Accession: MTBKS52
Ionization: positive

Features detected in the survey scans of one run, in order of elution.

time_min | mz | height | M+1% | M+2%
14.70 | 701.780 | 2.8e1 | - | -
14.70 | 725.318 | 2.8e1 | - | -
14.70 | 528.309 | 1.7e1 | - | -
14.70 | 873.427 | 1.6e1 | - | -
14.70 | 536.150 | 1.5e1 | - | -
14.71 | 562.476 | 1.5e1 | - | -
14.71 | 636.567 | 1.3e1 | - | -
14.71 | 617.375 | 7.8e1 | - | -
14.71 | 600.373 | 4.9e1 | - | -
14.71 | 383.667 | 4.4e1 | - | -
14.71 | 624.268 | 3.9e1 | - | -
14.71 | 502.184 | 1.4e1 | - | -
14.72 | 599.363 | 5.8e1 | - | -
14.72 | 811.303 | 4.7e1 | 39 | -
14.72 | 269.162 | 3.4e1 | - | -
14.72 | 988.449 | 1.7e1 | - | -
14.72 | 304.958 | 1.6e1 | - | -
14.72 | 634.583 | 1.5e1 | - | -
14.72 | 602.512 | 1.3e1 | - | -
14.73 | 633.366 | 6.3e1 | - | -
14.73 | 547.360 | 5.6e1 | - | -
14.73 | 269.167 | 3.3e1 | - | -
14.73 | 634.354 | 2.8e1 | - | -
14.73 | 433.203 | 2.7e1 | - | -
14.73 | 376.291 | 2.6e1 | - | -
14.73 | 335.242 | 2.2e1 | - | -
14.73 | 223.978 | 1.8e1 | - | -
14.74 | 271.085 | 5.3e1 | - | -
14.74 | 383.661 | 3.6e1 | - | -
14.74 | 705.333 | 3.4e1 | - | -
14.74 | 1021.362 | 2.7e1 | - | -
14.74 | 578.149 | 1.6e1 | - | -
14.75 | 270.584 | 2.8e1 | - | -
14.75 | 145.958 | 2.5e1 | - | -
14.75 | 608.546 | 1.8e1 | - | -
14.75 | 482.450 | 1.4e1 | - | -
14.75 | 335.126 | 1.2e1 | - | -
14.76 | 987.423 | 3.4e1 | 55 | -
14.76 | 582.549 | 2.2e1 | - | -
14.76 | 508.234 | 2.0e1 | - | -
